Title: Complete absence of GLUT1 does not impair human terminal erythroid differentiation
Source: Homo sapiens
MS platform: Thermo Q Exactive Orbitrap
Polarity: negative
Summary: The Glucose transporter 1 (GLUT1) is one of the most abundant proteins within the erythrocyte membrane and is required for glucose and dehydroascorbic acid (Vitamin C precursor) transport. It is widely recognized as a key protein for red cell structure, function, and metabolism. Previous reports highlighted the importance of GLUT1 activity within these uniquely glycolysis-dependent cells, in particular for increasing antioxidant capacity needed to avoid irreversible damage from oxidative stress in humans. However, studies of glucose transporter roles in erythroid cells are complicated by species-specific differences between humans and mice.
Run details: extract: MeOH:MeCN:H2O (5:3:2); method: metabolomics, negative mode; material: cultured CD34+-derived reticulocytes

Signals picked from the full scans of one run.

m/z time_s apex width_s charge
588.8764 45 1.4e4 6 -
606.8083 45 1.4e4 4 -
454.9171 45 1.2e4 8 -
552.8366 45 1.2e4 5 -
440.9017 45 1.1e4 6 -
456.8753 45 1.0e4 5 -
672.8371 45 1.0e4 5 -
620.8239 45 9.7e3 4 -
594.8220 45 9.7e3 6 -
496.8443 45 9.4e3 5 -
504.9150 45 8.9e3 6 -
674.7961 45 8.7e3 3 -
688.8097 45 8.0e3 3 -
512.8182 45 8.0e3 6 -
580.8068 45 7.5e3 5 -
438.9433 45 7.1e3 6 -
660.8178 45 7.0e3 5 -
424.9280 45 6.6e3 6 -
642.8488 45 6.6e3 3 -
724.8515 45 6.6e3 3 -
564.8324 45 6.2e3 5 -
596.7802 45 5.9e3 4 -
662.8099 45 5.8e3 3 -
648.7942 45 5.8e3 4 -
412.8834 45 5.6e3 6 -
712.8306 45 5.5e3 3 -
578.8475 45 5.4e3 5 -
676.7923 45 5.3e3 3 -
378.8850 45 5.2e3 3 -
414.9036 45 5.1e3 6 -
628.8692 45 4.9e3 4 -
350.8929 45 4.1e3 3 -
430.8743 45 3.9e3 6 -
288.9529 45 5.6e4 7 -
354.9246 45 4.1e4 7 -
304.9268 45 3.5e4 7 -
454.8600 45 2.1e4 6 -
422.9120 45 1.3e4 7 -
388.8884 45 1.0e4 6 -
490.8993 45 1.0e4 5 -
470.8332 45 1.0e4 7 -
630.8284 45 8.9e3 3 -
470.8905 45 8.5e3 7 -
546.8657 45 8.3e3 4 -
428.8565 45 7.8e3 5 -
576.8555 45 7.5e3 6 -
526.8342 45 7.2e3 5 -
280.9206 45 6.5e3 6 -
592.8303 45 6.5e3 5 -
644.8435 45 5.9e3 4 -
510.8602 45 5.4e3 4 -
442.8728 45 5.3e3 7 -
374.8854 45 5.2e3 7 -
664.7677 45 4.7e3 4 -
608.8059 45 4.6e3 6 -
370.8985 46 3.7e4 7 -
236.9391 46 2.8e4 8 -
300.9528 46 2.6e4 11 -
438.8859 46 2.3e4 6 -
384.9145 46 2.1e4 7 -
250.9548 46 1.6e4 6 -
538.8203 46 1.5e4 5 -
320.9007 46 1.4e4 7 -
402.9039 46 1.1e4 8 -
294.8977 46 1.0e4 6 -
562.8399 46 1.0e4 5 -
578.8142 46 8.5e3 4 -
424.9066 46 6.2e3 9 -
418.8785 46 6.0e3 6 -
628.8118 46 6.0e3 4 -
182.9667 46 5.7e3 11 -
362.8666 46 5.4e3 7 -
560.8815 46 5.4e3 5 -
582.8022 46 5.3e3 5 -
462.9044 46 5.0e3 5 -
552.8115 46 4.6e3 5 -
408.9327 46 4.3e3 7 -
446.8490 46 4.3e3 9 -
650.7895 46 4.0e3 3 -
566.8278 46 3.6e3 7 -
696.7991 46 3.6e3 2 -
184.9150 46 3.5e3 11 -
152.9769 46 4.7e4 11 -
278.9239 46 1.7e4 6 -
342.9036 46 1.6e4 9 -
410.8911 46 1.2e4 6 -
400.8883 46 1.2e4 8 -
494.8524 46 1.0e4 6 -
484.8498 46 8.0e3 7 -
114.9788 46 7.2e3 11 -
252.9132 46 6.8e3 8 -
622.7816 46 6.6e3 3 -
376.8434 46 6.4e3 6 -
278.9048 46 6.1e3 8 -
226.9101 46 5.9e3 5 -
524.8430 46 5.5e3 6 -
122.0233 46 5.5e3 33 -
212.9331 46 5.4e3 5 -
510.8259 46 5.3e3 5 -
644.7865 46 5.3e3 5 -
